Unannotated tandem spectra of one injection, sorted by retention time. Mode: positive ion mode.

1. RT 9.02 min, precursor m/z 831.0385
mz,intensity
81.0685,2
101.0580,1
108.0833,4
117.0895,4
172.0975,1
175.1309,2
197.1078,2
233.1708,3
273.1589,1
313.1906,2
331.1989,1
361.2045,2
371.2324,2
383.7267,1
389.2469,2
419.2152,2
429.2830,1
447.2849,3
448.2921,2
477.2653,2
491.2711,1
505.3414,2
535.2994,3
593.3732,2
651.4020,2
661.4557,3
763.3412,1
767.4774,2
771.4824,3
772.8350,2
786.5263,2
786.8224,2
801.5266,3
802.0386,2
813.0865,1
831.0378,100

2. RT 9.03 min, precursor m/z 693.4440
mz,intensity
79.0549,4
99.0833,4
117.0899,5
157.1164,6
188.0979,6
221.1339,6
271.1453,5
372.2290,4
418.2617,4
425.2565,5
433.2665,5
491.3052,4
505.3295,5
507.3315,4
513.3094,5
521.3224,4
542.8281,4
601.3793,4
613.4297,4
621.4166,5
630.7485,4
634.7418,4
665.4312,4
669.4329,4
673.7672,7
691.0783,6
693.4449,100

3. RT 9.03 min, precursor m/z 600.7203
mz,intensity
89.0567,10
103.0310,8
115.0737,8
117.0894,9
137.1061,6
160.1139,6
165.1665,6
179.1151,6
271.1497,6
273.1610,6
313.2003,10
349.1757,14
365.2185,6
371.2346,9
389.2316,9
401.2451,6
407.2262,6
409.7592,6
441.2705,6
447.2831,7
528.0193,7
539.3118,7
561.3489,8
598.8906,8
600.7205,100

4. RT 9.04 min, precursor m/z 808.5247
mz,intensity
103.0361,2
108.0857,2
117.0906,2
157.1195,1
165.0873,1
175.1317,2
177.1137,1
179.0923,2
186.1199,3
255.1501,2
273.2049,2
313.1965,1
331.2075,2
375.1956,2
376.1976,1
389.2096,1
429.2711,2
433.2407,3
435.2279,1
446.2804,1
503.3189,1
607.3701,1
622.3887,1
665.3893,1
739.7562,1
758.1334,1
763.4631,1
773.0264,2
779.5136,2
780.0319,2
786.1686,1
786.8478,1
805.4826,1
805.8021,1
806.9873,1
808.5230,100

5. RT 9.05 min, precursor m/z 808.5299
mz,intensity
103.0379,2
108.0825,2
115.0721,2
117.0915,6
157.1023,1
157.1192,2
161.0821,2
175.1301,1
233.1741,2
255.1589,2
317.1495,2
375.2038,2
389.2521,2
391.2523,1
420.2286,1
433.2442,2
434.2437,1
434.2812,1
447.2895,1
505.3354,3
549.3245,1
550.3381,1
563.3749,1
607.3616,2
621.4135,2
665.4031,2
679.4568,1
723.4564,1
756.8028,2
779.4692,1
779.5262,3
780.0195,1
781.4957,1
795.5519,1
804.5596,1
808.5267,100

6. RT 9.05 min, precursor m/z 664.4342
mz,intensity
87.0426,4
109.0735,3
115.0752,4
133.0837,6
177.1124,6
234.7935,4
377.2140,3
389.2504,4
404.2260,3
405.2418,3
407.1876,4
411.2221,3
417.2574,4
435.2545,3
440.2662,4
447.2830,3
451.2071,3
465.2575,4
493.3283,3
540.2976,5
561.3538,4
565.3511,3
585.8509,4
609.4243,3
621.4014,3
637.3964,5
638.3966,3
640.0777,4
653.3926,4
661.4229,4
661.7332,8
662.0980,3
662.4351,4
664.4324,100

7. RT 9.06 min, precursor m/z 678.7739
mz,intensity
98.0870,3
115.0729,4
117.0957,5
157.1203,4
175.1317,5
177.1143,4
210.1076,3
221.1352,4
344.2139,3
349.1831,3
353.1922,3
438.3922,4
477.2812,3
504.3338,4
563.3796,6
583.3350,6
607.3949,3
619.4070,4
621.4183,4
624.0881,4
624.4349,3
651.4237,3
667.4350,4
676.4241,8
676.7605,4
678.7739,100

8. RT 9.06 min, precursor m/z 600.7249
mz,intensity
79.0624,8
89.0647,8
102.0643,7
108.0813,7
117.0890,10
118.0953,8
133.0948,7
197.1162,11
255.1504,7
329.2399,8
335.2255,7
335.7024,7
345.2130,7
377.1817,7
396.2452,10
418.2260,7
435.9607,7
447.2901,12
452.7725,7
460.2949,7
477.2907,7
497.2924,10
503.3055,7
511.3413,9
532.3219,7
600.7236,100

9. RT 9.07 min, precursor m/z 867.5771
mz,intensity
97.0639,2
99.0794,6
108.0833,2
117.0891,3
151.0837,2
157.1018,2
175.1343,3
179.1081,2
180.1055,2
181.0101,2
186.1220,2
217.1389,2
274.1635,2
313.2016,3
331.2105,3
331.2409,3
358.2319,2
448.1903,2
609.3713,4
667.4194,4
681.4461,3
726.4639,3
732.9312,3
735.4870,2
737.4894,2
739.5118,3
781.5068,3
783.5012,2
808.5853,2
841.5293,3
842.5488,3
864.0962,3
864.5557,6
864.9035,3
865.6315,2
867.5790,100

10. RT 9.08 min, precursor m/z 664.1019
mz,intensity
108.0840,5
117.0909,3
133.0865,7
177.1101,4
221.1400,3
361.2167,3
406.2615,3
419.2354,3
421.2454,3
447.2957,3
469.2769,4
476.2910,3
489.3023,3
495.2811,3
499.8170,3
505.3370,3
527.8138,4
549.3335,3
553.3117,3
563.3326,3
563.4319,3
581.3599,3
603.4177,3
607.3984,3
661.4503,6
662.0872,3
664.1016,100

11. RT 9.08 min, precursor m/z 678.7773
mz,intensity
87.0453,3
102.0670,3
108.0882,4
117.0889,4
172.0892,4
175.1343,4
177.1123,4
338.2007,3
371.2455,3
375.2395,5
389.2479,8
397.2281,4
426.2602,3
426.7483,3
433.2592,3
433.7638,3
447.2954,4
455.2775,3
461.7789,3
505.3268,4
563.3807,4
571.8565,3
583.3338,3
601.8658,3
607.3910,4
614.3832,3
619.3719,3
647.4256,3
649.4255,4
655.3883,3
676.4684,4
676.7319,5
678.7742,100

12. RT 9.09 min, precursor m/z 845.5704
mz,intensity
108.0861,2
115.1016,2
117.0919,4
133.0898,3
137.1086,2
157.1210,2
175.1370,4
177.1183,2
187.1173,2
233.1738,3
244.1607,2
275.1768,2
313.1996,2
389.2429,3
391.2259,3
405.2444,2
447.3060,6
563.3676,3
564.3748,2
621.4227,3
651.4076,2
695.4496,3
723.6122,2
757.8583,2
794.2178,2
795.4060,2
796.3987,2
825.3928,2
831.5496,2
838.3969,2
841.5591,2
841.9150,2
842.2397,4
842.5920,4
842.9411,3
845.5693,100

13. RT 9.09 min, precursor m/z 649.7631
mz,intensity
103.0395,5
115.0794,3
117.0506,3
117.0903,6
159.1339,4
166.0904,4
177.1115,6
184.8927,3
294.1720,4
374.7232,3
375.2358,3
380.2382,4
407.1880,3
417.2651,3
425.7632,4
433.2713,4
437.2377,4
447.2520,4
476.7706,3
477.2803,4
505.3264,4
506.3400,3
509.2797,3
625.3741,5
647.0859,4
647.7287,4
648.0822,4
649.7598,100

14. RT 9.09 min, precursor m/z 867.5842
mz,intensity
87.0454,4
99.0786,2
115.0778,2
143.0913,3
157.1217,4
169.0231,2
187.1309,3
193.1173,2
197.1131,4
233.1722,5
313.1921,3
389.2478,3
390.2703,3
548.3260,3
551.3381,3
579.0347,2
609.3828,3
611.3860,3
667.4246,4
695.4487,3
716.9592,2
777.3887,3
813.4653,2
831.0775,2
837.5969,3
843.2678,3
855.1494,2
858.5245,3
864.1799,2
864.2459,6
864.5658,4
865.2197,3
865.5356,3
867.5818,100

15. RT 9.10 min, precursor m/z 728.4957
mz,intensity
99.0811,1
115.0735,1
117.0907,4
133.0845,1
151.0851,1
175.1328,1
177.1120,1
195.1109,1
197.1127,1
215.1405,1
233.1761,1
331.2046,1
371.2320,1
377.1648,1
389.2491,1
403.2487,1
447.2913,3
482.7944,1
505.3323,3
563.3762,2
621.4146,1
622.4224,1
668.7787,1
673.1045,1
679.4617,1
725.4341,1
728.4963,100

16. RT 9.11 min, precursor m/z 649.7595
mz,intensity
157.1302,3
275.1484,3
368.2278,3
389.7245,3
391.2297,4
393.2091,4
421.2424,4
433.2756,5
447.2665,3
447.2800,4
447.7534,5
469.2728,4
476.2845,3
505.3015,3
507.3167,4
519.3243,4
612.3805,3
625.3765,5
646.7429,4
647.0717,7
647.2571,4
647.3980,6
648.0748,4
648.2045,3
649.7595,100

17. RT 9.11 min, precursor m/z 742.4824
mz,intensity
115.0750,3
117.0885,5
133.0867,6
157.1319,2
166.0912,4
177.1202,3
205.1159,3
210.1228,2
233.1740,3
331.1771,3
349.1758,3
389.2569,6
411.2546,3
433.2792,3
455.2632,2
465.2869,2
469.2882,3
483.2978,3
496.2796,2
499.7681,3
505.3320,2
507.3726,2
537.3290,2
607.8894,3
649.4235,3
681.4098,2
684.4074,3
688.1119,4
688.7465,2
695.4412,4
711.4600,3
742.4846,100

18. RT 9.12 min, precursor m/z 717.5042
mz,intensity
87.0422,14
115.0750,36
117.0907,47
118.0939,24
133.0836,18
157.1203,29
175.1332,41
176.1362,12
177.1145,13
206.1424,19
233.1753,38
255.1568,13
313.1978,51
331.2079,32
371.2376,17
372.2386,18
387.2341,15
389.2513,100
390.2570,22
393.2068,16
445.2714,13
445.2990,14
447.2916,60
448.2955,17
487.3212,18
503.3251,25
505.3333,38
506.3402,21
520.3270,12
561.3569,29
563.3747,51
564.3776,15
621.4188,50
679.4533,36
680.4526,12
715.1424,13

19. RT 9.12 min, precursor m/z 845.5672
mz,intensity
99.0770,2
101.0870,2
103.0431,2
109.0843,2
117.0887,2
118.0926,2
136.0736,2
144.0757,2
186.1217,2
215.1422,2
233.1751,2
236.1580,2
273.1845,2
371.2336,2
389.2511,4
390.2627,2
397.2275,2
447.2534,2
447.2936,2
505.3321,2
563.3802,2
620.0659,2
621.3871,2
679.4572,2
681.4429,2
735.4622,2
739.4705,2
841.5751,3
841.9043,2
842.2400,4
842.5508,2
842.6019,2
842.9213,3
843.2422,2
845.5679,100

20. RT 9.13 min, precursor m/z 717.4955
mz,intensity
115.0717,30
117.0885,66
118.0934,26
133.0857,19
157.1203,33
175.1319,52
177.1153,15
186.1215,17
233.1723,31
255.1532,16
313.1984,40
314.2011,16
331.2051,40
371.2355,16
389.2438,86
390.2475,37
437.2279,29
445.2710,19
447.2860,75
448.2806,15
503.3113,18
505.3234,100
506.3324,24
563.3676,59
564.3695,51
619.3956,20
620.3955,14
621.4121,48
622.4073,26
661.4467,24
664.7473,16
679.4495,56
680.4509,17
713.4584,15
713.7960,35
714.1372,14

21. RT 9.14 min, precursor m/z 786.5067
mz,intensity
81.0252,1
87.0412,1
97.0591,1
101.0956,1
117.0906,3
133.0824,2
186.1200,1
197.1128,2
244.1831,1
331.1989,1
371.1968,1
447.2774,3
448.2528,3
505.2976,2
505.3188,2
622.3718,2
629.8979,1
649.4404,1
661.4565,2
679.1146,1
679.4627,2
727.7855,2
728.1216,2
728.4603,2
737.4877,2
742.1469,2
742.4679,4
742.8196,2
743.1571,2
750.4913,2
757.9993,1
758.0179,2
758.5169,3
767.4962,2
786.5079,100

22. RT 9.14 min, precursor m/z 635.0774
mz,intensity
87.0436,5
103.0398,4
117.0883,9
133.0832,3
157.1199,3
158.9597,3
289.1617,4
317.1880,3
319.1644,3
320.1703,3
329.2411,5
331.1949,6
371.2250,3
381.2256,3
389.2332,4
393.2028,5
405.2356,4
431.2740,4
447.2839,4
454.2663,3
505.2786,3
505.3226,6
563.3590,5
564.3718,3
621.3947,4
623.3868,3
626.3618,3
628.1479,3
632.1464,4
632.3934,7
632.7371,4
635.0742,100

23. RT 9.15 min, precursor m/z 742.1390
mz,intensity
115.0749,5
166.0900,5
188.1011,4
225.1271,4
295.1782,4
357.2199,5
375.2552,4
379.2215,4
419.2428,5
425.2603,4
433.2772,3
475.2708,4
527.3280,4
558.8128,4
563.3641,3
607.3986,5
615.3494,5
682.7902,4
683.1171,3
683.4774,3
688.7689,5
689.0923,4
695.4315,3
722.2377,3
738.4556,4
739.7767,4
740.1138,5
740.2017,3
742.1393,100

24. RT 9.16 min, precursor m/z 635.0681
mz,intensity
117.0882,7
144.0804,4
175.1266,4
177.1093,3
233.1691,3
291.2045,3
313.1871,4
349.1765,3
359.1913,3
361.1651,3
389.2394,5
418.2477,4
445.2580,5
447.2816,7
496.8158,3
509.2764,3
511.3089,3
549.3397,3
563.3670,4
567.3104,3
621.3982,4
631.8771,3
632.1400,3
632.3755,5
632.8970,3
633.4060,4
635.0666,100

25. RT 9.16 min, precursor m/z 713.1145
mz,intensity
87.0443,3
115.0723,3
116.0770,3
117.0896,3
133.0799,4
157.1220,3
175.1267,2
305.1533,2
319.1639,2
323.1865,2
345.2050,2
382.2189,3
404.2217,2
417.2481,3
425.7555,2
432.2516,2
435.2407,4
449.2604,3
462.7692,2
463.2679,2
476.2777,2
505.3296,3
521.3150,3
545.3616,3
551.3205,2
563.3677,3
621.4102,4
633.4092,2
634.7359,2
653.3987,2
664.7563,2
710.0878,3
710.7772,3
711.1157,2
711.4269,3
713.1139,100

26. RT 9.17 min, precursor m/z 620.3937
mz,intensity
99.0796,8
175.1330,4
311.9364,5
331.9474,5
375.1986,4
375.7095,5
389.2432,7
393.9650,5
403.2165,4
413.9650,7
419.2467,5
432.2587,4
447.2778,7
453.2657,4
455.9797,5
461.2658,4
477.9762,9
489.3337,5
506.3041,5
521.3168,4
539.9898,9
558.0048,6
563.3552,5
581.3406,4
617.3765,4
617.7041,5
620.3895,100

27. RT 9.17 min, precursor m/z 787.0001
mz,intensity
117.0880,10
175.0955,2
175.1349,3
186.1223,3
197.1091,3
233.1717,3
248.1816,2
313.1819,4
389.2019,4
389.2448,4
390.2067,3
419.2448,3
447.2899,4
505.3051,2
535.3409,2
593.3727,4
621.3760,4
622.3919,3
651.4097,2
652.4149,3
708.4286,2
709.4517,3
720.7969,2
727.4803,3
728.8066,2
742.1087,3
742.1500,2
742.4698,4
742.7931,2
757.4990,4
757.9966,5
767.4796,2
783.4536,2
785.4092,2
785.4782,2
787.0004,100

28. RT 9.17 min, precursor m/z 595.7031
mz,intensity
79.0589,6
103.0409,6
107.0849,5
117.0929,5
133.0829,7
157.1151,7
184.8859,9
303.1675,7
347.1849,6
388.2353,7
388.7404,5
389.2381,6
395.7365,10
409.2458,6
409.7588,5
420.2557,7
423.2563,7
432.2524,5
439.7610,5
445.2631,7
447.2687,6
449.2766,7
504.3120,5
504.8235,6
505.3105,8
549.3530,5
551.7319,5
579.3224,8
590.0526,5
595.6976,100

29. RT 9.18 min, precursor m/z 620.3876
mz,intensity
87.0420,5
108.0777,3
117.0847,5
133.0806,4
144.0681,3
175.1253,4
204.9660,3
233.1627,5
331.9406,5
366.1871,5
389.2357,7
393.9560,4
396.2249,4
407.2132,5
413.9647,4
425.2498,4
448.2760,4
461.2621,4
463.2600,3
475.9722,9
477.9682,5
539.9843,14
551.3124,3
557.9984,5
563.3605,6
596.3361,4
620.3864,100

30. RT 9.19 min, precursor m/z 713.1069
mz,intensity
99.0806,2
115.0703,3
117.0893,4
131.0694,3
133.0793,4
166.0811,3
175.1275,3
184.8851,3
307.1707,2
333.1793,2
349.1691,4
432.2477,3
447.2637,3
447.7590,3
477.2801,4
490.2812,3
507.2919,2
521.3111,2
527.3041,3
549.3130,3
563.3515,3
624.3904,2
666.4101,2
710.0898,2
710.4322,3
710.7651,3
711.4074,5
713.1045,100

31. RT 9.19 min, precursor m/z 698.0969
mz,intensity
115.0705,2
133.0809,4
147.0954,2
157.1137,2
175.1271,3
177.1017,2
307.1660,2
313.1972,2
333.1776,3
359.1839,3
374.2137,2
439.2504,2
454.2546,2
461.2726,2
495.2641,2
551.3206,2
575.3567,2
607.3611,2
638.7463,2
644.0308,2
651.3898,3
667.3986,3
681.4247,3
695.4174,3
696.4052,2
698.0963,100

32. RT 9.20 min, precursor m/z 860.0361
mz,intensity
80.0563,3
157.0925,2
175.1273,3
186.1222,2
244.1587,2
313.1935,2
317.1428,2
360.1076,2
389.2380,4
447.2809,2
448.2747,2
505.3249,2
506.3142,2
535.3221,2
563.3448,2
593.3580,3
594.3289,3
621.4070,2
650.8949,2
651.3591,2
709.3992,2
710.4141,2
719.4665,2
790.8224,3
804.0203,2
805.5010,3
805.8218,3
806.1134,3
806.1568,5
823.5173,3
830.5260,2
856.4981,2
856.5868,2
856.8952,2
857.2269,2
860.0364,100

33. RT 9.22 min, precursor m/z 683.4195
mz,intensity
117.0873,2
133.0814,3
157.1190,3
166.0851,2
186.1154,2
195.0992,3
197.1081,2
215.1357,2
333.1755,3
347.1921,3
349.1798,3
391.2157,2
393.1915,2
403.2276,2
410.7279,2
449.2461,2
468.2819,2
497.3080,3
499.2891,2
546.3306,2
548.3351,3
635.0508,2
639.3706,3
653.3877,3
667.3975,3
671.4355,2
680.7259,4
681.0608,4
681.4051,3
683.4183,100

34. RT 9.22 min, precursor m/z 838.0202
mz,intensity
115.0742,2
117.0488,1
117.0881,2
157.1146,2
175.1250,2
233.1673,3
314.1927,2
331.1984,3
390.2343,2
409.2497,2
415.2094,1
438.8594,2
447.2749,2
491.2582,2
563.3542,3
607.3481,3
621.4839,1
665.3918,2
703.0085,1
724.4290,2
786.5162,2
790.8041,4
791.1532,3
791.4910,2
791.5031,2
802.0094,2
808.5205,3
809.0115,2
820.1628,2
834.8358,2
834.9532,2
835.1683,2
835.5444,2
835.8666,2
836.5090,3
838.0228,100

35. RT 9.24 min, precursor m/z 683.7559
mz,intensity
89.0558,2
103.0739,2
117.0855,3
133.0799,4
177.1058,3
233.1645,2
255.1464,1
313.1848,2
360.1994,2
377.2054,2
381.2275,1
391.1773,1
401.7335,2
437.2218,2
447.2695,2
469.2521,1
476.2804,2
482.2869,1
493.2806,2
498.7788,1
533.3298,2
570.3327,2
579.3462,3
652.4022,2
668.6464,2
678.4185,2
680.7422,1
681.0759,2
681.7296,2
683.7548,100

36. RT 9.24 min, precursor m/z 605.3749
mz,intensity
117.0880,5
175.1264,3
186.1237,4
305.1458,3
313.1852,3
331.1971,5
359.2082,4
378.2034,3
390.2383,3
402.7303,3
403.2188,4
416.2663,3
421.2478,3
432.2495,3
432.7529,3
438.2664,3
445.2545,3
447.2363,2
447.2702,4
461.2767,3
461.7661,3
480.2817,3
488.2948,3
493.2816,2
505.3110,5
545.3309,3
551.3113,2
563.3494,3
587.9178,3
603.0131,3
605.3735,100

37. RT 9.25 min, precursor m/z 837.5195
mz,intensity
87.0414,2
175.1313,3
233.1641,3
371.2202,2
375.1825,2
387.2196,2
389.2037,2
409.2509,2
409.7781,1
429.2704,1
433.2238,2
447.2736,3
467.2866,3
496.2958,2
496.8163,2
505.3155,2
525.3333,2
547.3231,1
605.3198,2
614.3378,2
621.3785,2
665.3780,2
678.7448,2
679.4202,2
723.4261,2
762.1053,2
774.5044,1
791.1494,2
791.5189,2
802.4806,2
808.5289,2
809.0144,2
812.4810,2
834.8710,2
837.5211,100

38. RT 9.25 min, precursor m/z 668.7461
mz,intensity
89.0555,4
99.0756,3
115.0678,6
117.0860,4
151.0802,3
175.1241,4
197.1049,2
331.1973,3
361.2048,3
389.2339,3
396.2216,3
403.2288,3
403.7231,3
405.2291,3
418.7298,2
435.2317,3
447.2349,4
447.2668,2
469.2706,3
475.2837,2
476.2685,4
490.2927,3
505.3080,3
512.3167,3
521.3201,3
537.3000,3
563.3517,2
579.3434,3
608.3560,3
620.3859,3
663.7245,3
666.0500,8
666.3846,4
666.7283,6
667.0547,3
668.7441,100

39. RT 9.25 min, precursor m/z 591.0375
mz,intensity
104.0526,4
115.0686,4
117.0861,6
137.1091,3
177.1055,4
185.8797,3
329.2342,5
337.1637,3
371.2248,11
377.2058,5
379.2078,4
389.2341,7
391.2092,4
436.2425,3
447.2702,9
463.2759,4
467.7940,3
491.2865,3
493.3286,4
503.3134,3
505.3149,7
549.3272,3
566.6830,3
586.1213,3
588.0995,6
588.3517,5
588.5963,6
591.0345,100

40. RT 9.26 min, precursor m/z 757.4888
mz,intensity
99.0759,2
117.0863,3
133.0822,2
144.0695,2
175.1255,2
177.1102,2
186.1174,2
221.1329,1
233.1687,1
368.1923,1
389.2253,2
405.2392,1
411.2450,1
433.2397,1
447.2752,3
476.2768,1
498.2989,1
505.3123,2
556.3220,1
563.3550,3
621.3875,2
651.3997,1
679.4298,2
680.4597,1
681.4504,1
698.4282,1
713.1033,1
753.4708,1
754.0958,1
755.4303,2
757.4888,100

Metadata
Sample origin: Mus musculus
Acquired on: maXis
Study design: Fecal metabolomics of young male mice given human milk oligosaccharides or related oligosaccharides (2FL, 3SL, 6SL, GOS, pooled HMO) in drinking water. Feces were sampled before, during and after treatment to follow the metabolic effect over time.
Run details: treatment: drinking water only (control); time: day after treatment: d17; method: C18 reverse phase, positive ESI LC-MS/MS; material: feces; treatment stage: Post-treatment
Accession: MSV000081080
